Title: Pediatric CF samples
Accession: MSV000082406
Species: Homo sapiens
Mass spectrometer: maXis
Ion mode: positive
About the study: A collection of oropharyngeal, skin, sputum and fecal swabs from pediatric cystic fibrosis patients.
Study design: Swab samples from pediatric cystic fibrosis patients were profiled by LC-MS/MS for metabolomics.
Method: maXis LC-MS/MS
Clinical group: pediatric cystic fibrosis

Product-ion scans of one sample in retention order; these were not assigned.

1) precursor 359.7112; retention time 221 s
	105.0285 | 64
	106.0330 | 15
	133.0827 | 9
	163.0731 | 100
	164.0776 | 10
	181.0483 | 24
	203.0468 | 9
	211.0745 | 14
	215.0184 | 11
	225.0906 | 14
	253.0829 | 11
	277.0855 | 10
	295.0877 | 11
	297.1123 | 10

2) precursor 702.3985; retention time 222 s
	163.0671 | 16
	164.0884 | 12
	321.2065 | 10
	323.1418 | 9
	365.1326 | 36
	391.0715 | 11
	403.0812 | 9
	447.1155 | 9
	491.1209 | 16
	499.1908 | 12
	500.2073 | 15
	515.1552 | 11
	520.5432 | 10
	702.3981 | 100

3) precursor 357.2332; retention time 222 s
	105.0286 | 59
	123.0455 | 8
	133.0870 | 8
	150.0620 | 13
	163.0726 | 100
	177.1117 | 9
	199.0538 | 9
	199.0999 | 12
	205.0889 | 11
	211.0691 | 9
	251.0636 | 8
	292.1313 | 9
	295.0932 | 14
	355.2816 | 13

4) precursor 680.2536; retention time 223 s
	337.1025 | 55
	338.1062 | 10
	353.1385 | 3
	365.1335 | 100
	365.1919 | 2
	366.1355 | 18

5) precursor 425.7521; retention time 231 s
	89.0546 | 16
	133.0823 | 100
	166.0916 | 18
	167.0647 | 17
	177.1113 | 44
	180.9873 | 24
	181.0812 | 22
	199.1221 | 17
	209.1066 | 19
	221.1351 | 19
	283.1715 | 31
	327.2003 | 20
	341.1072 | 17
	424.1859 | 21

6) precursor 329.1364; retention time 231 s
	105.0298 | 67
	149.0554 | 100
	165.0661 | 23
	166.0733 | 27
	167.0828 | 16
	190.0770 | 20
	191.0824 | 33
	195.0789 | 22
	199.0719 | 21
	211.0706 | 38
	219.0786 | 63
	223.0720 | 17
	237.0889 | 69
	238.0915 | 15

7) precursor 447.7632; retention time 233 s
	89.0535 | 63
	125.0937 | 42
	133.0827 | 100
	177.1089 | 93
	221.1335 | 42
	239.1454 | 30
	245.0730 | 34
	254.1395 | 30
	261.1111 | 33
	263.0761 | 35
	311.1229 | 44
	347.0987 | 33
	348.1066 | 36
	445.2195 | 30

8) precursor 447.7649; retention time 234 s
	89.0549 | 53
	131.0656 | 24
	133.0818 | 100
	175.0993 | 20
	177.1078 | 68
	233.0684 | 21
	259.0886 | 37
	261.1090 | 26
	263.0793 | 39
	263.1248 | 26
	268.0916 | 79
	283.1734 | 23
	353.1497 | 36
	445.2308 | 32

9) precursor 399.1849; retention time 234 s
	191.0730 | 10
	193.0682 | 13
	211.0876 | 69
	212.0824 | 12
	213.0755 | 6
	229.0896 | 100
	230.0925 | 29
	231.0878 | 19
	245.0622 | 7
	247.0984 | 61
	248.1035 | 25
	249.0974 | 9
	381.1736 | 15
	399.1847 | 10

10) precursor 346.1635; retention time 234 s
	155.0787 | 19
	181.0577 | 18
	199.0720 | 36
	211.0719 | 100
	212.0764 | 19
	217.0984 | 25
	219.0765 | 40
	227.0584 | 34
	231.0789 | 26
	237.0900 | 96
	241.0858 | 20
	245.0942 | 26
	263.0997 | 20
	291.0992 | 25

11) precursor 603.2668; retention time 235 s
	227.0594 | 16
	245.0672 | 33
	261.1100 | 7
	263.0780 | 65
	264.0820 | 6
	281.0901 | 11
	291.1119 | 7
	337.1060 | 7
	347.1029 | 6
	365.1349 | 19
	415.1618 | 100
	416.1636 | 14
	417.1680 | 7
	601.2581 | 5

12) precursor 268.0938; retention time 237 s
	98.9703 | 41
	105.0644 | 9
	107.0444 | 100
	116.9813 | 12
	133.0592 | 22
	158.9935 | 12
	177.0039 | 10
	181.0116 | 9
	191.0706 | 12
	199.0240 | 11
	201.0054 | 9
	207.0240 | 12
	215.0202 | 11
	225.0394 | 29

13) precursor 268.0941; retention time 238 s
	98.9680 | 29
	99.0411 | 10
	107.0458 | 100
	133.0982 | 9
	134.9938 | 12
	147.0405 | 11
	163.0032 | 13
	177.0017 | 21
	193.0852 | 15
	207.0291 | 35
	225.0407 | 58
	249.0391 | 11
	249.1406 | 12
	264.0702 | 10

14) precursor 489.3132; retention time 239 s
	89.0553 | 28
	124.0772 | 13
	131.0669 | 16
	133.0820 | 100
	144.0744 | 18
	166.0878 | 13
	177.1084 | 57
	221.1366 | 25
	233.0757 | 29
	279.1578 | 13
	281.1360 | 22
	281.1696 | 15
	283.1682 | 24
	353.2246 | 13

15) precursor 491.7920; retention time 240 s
	107.0447 | 31
	123.0380 | 32
	133.0847 | 67
	177.1108 | 36
	230.0655 | 46
	233.0750 | 88
	267.0452 | 33
	279.0698 | 72
	280.0672 | 42
	281.1333 | 68
	281.1719 | 37
	285.0608 | 100
	303.0299 | 41
	388.1048 | 66

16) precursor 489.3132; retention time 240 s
	87.0407 | 10
	133.0850 | 10
	181.0459 | 9
	230.0693 | 23
	233.0754 | 36
	251.0742 | 25
	273.0927 | 9
	279.0692 | 100
	279.1190 | 15
	280.0692 | 18
	281.1314 | 28
	295.1299 | 10
	355.1031 | 8
	388.1006 | 9

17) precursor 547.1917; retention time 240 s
	181.0461 | 10
	233.0766 | 12
	252.0777 | 3
	337.1025 | 100
	338.1064 | 16
	339.1080 | 2

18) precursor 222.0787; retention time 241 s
	105.0289 | 53
	106.0302 | 4
	107.0354 | 5
	119.0322 | 8
	145.0097 | 5
	147.0461 | 5
	149.0565 | 12
	163.0200 | 12
	181.0333 | 14
	183.0274 | 7
	199.0421 | 100
	200.0446 | 26
	201.0404 | 23
	207.0506 | 8

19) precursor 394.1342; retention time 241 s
	105.0292 | 46
	149.0567 | 21
	163.0253 | 12
	207.0504 | 21
	215.0172 | 17
	225.0619 | 8
	230.0673 | 100
	260.0693 | 36
	267.0504 | 17
	285.0630 | 35
	289.0875 | 8
	298.0960 | 8
	355.1034 | 27
	389.0921 | 7

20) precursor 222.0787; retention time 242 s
	105.0293 | 63
	106.0322 | 7
	121.0353 | 5
	145.0079 | 11
	146.0112 | 5
	149.0556 | 18
	163.0208 | 15
	165.0570 | 9
	173.0154 | 9
	181.0310 | 31
	199.0430 | 100
	200.0439 | 16
	201.0416 | 19
	207.0458 | 16

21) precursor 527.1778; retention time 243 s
	105.0306 | 8
	123.0404 | 4
	133.0814 | 6
	149.0544 | 34
	150.0590 | 6
	153.0518 | 10
	154.0607 | 4
	181.0469 | 100
	182.0514 | 10
	185.0752 | 10
	186.0807 | 5
	199.0565 | 4
	257.0722 | 8
	325.0860 | 6

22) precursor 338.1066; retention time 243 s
	105.0295 | 86
	149.0546 | 23
	160.9885 | 28
	163.0232 | 18
	178.9978 | 28
	197.0114 | 37
	198.0136 | 17
	199.0424 | 20
	207.0509 | 14
	215.0199 | 100
	216.0234 | 22
	233.0294 | 15
	267.0500 | 16
	285.0598 | 15

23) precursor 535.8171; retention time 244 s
	133.0825 | 100
	175.0910 | 16
	177.1095 | 85
	199.1234 | 20
	221.1337 | 34
	230.0669 | 22
	233.0765 | 25
	283.1760 | 19
	323.1412 | 40
	323.1794 | 22
	325.1304 | 28
	325.1581 | 29
	325.1947 | 51
	326.1498 | 18

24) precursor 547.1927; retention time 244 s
	233.0751 | 18
	234.0806 | 3
	337.1026 | 100
	338.1058 | 18
	339.1131 | 3

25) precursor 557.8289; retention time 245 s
	89.0553 | 32
	133.0830 | 100
	149.0565 | 21
	166.0878 | 19
	175.0921 | 23
	177.1078 | 68
	178.1085 | 21
	210.1159 | 18
	221.1349 | 26
	233.0770 | 81
	283.1769 | 23
	337.1022 | 23
	349.1603 | 19
	365.0179 | 93

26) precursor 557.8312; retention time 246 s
	89.0563 | 26
	133.0838 | 65
	177.1077 | 65
	233.0758 | 28
	265.1669 | 13
	283.1755 | 12
	295.0781 | 13
	327.2140 | 11
	337.1021 | 100
	338.1033 | 27
	349.1537 | 19
	349.1903 | 12
	351.1726 | 19
	365.0197 | 21

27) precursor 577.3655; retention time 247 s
	89.0535 | 8
	133.0823 | 18
	166.0853 | 4
	177.1100 | 18
	178.1135 | 3
	188.0984 | 3
	221.1375 | 7
	233.0743 | 7
	265.1404 | 4
	283.1741 | 7
	337.1007 | 16
	365.1344 | 100
	366.1371 | 29
	367.1391 | 7

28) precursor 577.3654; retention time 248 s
	89.0552 | 5
	133.0826 | 24
	177.1089 | 12
	199.0910 | 3
	221.1357 | 4
	233.0778 | 9
	261.1108 | 4
	267.1571 | 4
	283.1726 | 5
	337.1034 | 22
	338.1072 | 4
	365.1342 | 100
	366.1369 | 24
	367.1416 | 3

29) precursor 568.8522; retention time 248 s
	131.0666 | 21
	133.0830 | 100
	146.0919 | 17
	163.0748 | 12
	177.1112 | 48
	178.1201 | 12
	221.1215 | 17
	239.1400 | 28
	247.0867 | 14
	337.0949 | 18
	365.1309 | 12
	366.1335 | 13
	471.1831 | 20
	567.2994 | 41

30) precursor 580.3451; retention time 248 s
	89.0546 | 20
	133.0830 | 74
	144.0747 | 26
	166.0834 | 19
	177.1076 | 66
	219.1251 | 19
	221.1364 | 46
	239.1452 | 18
	267.1536 | 44
	283.1757 | 42
	337.1040 | 100
	338.1087 | 35
	366.1381 | 19
	367.1405 | 17
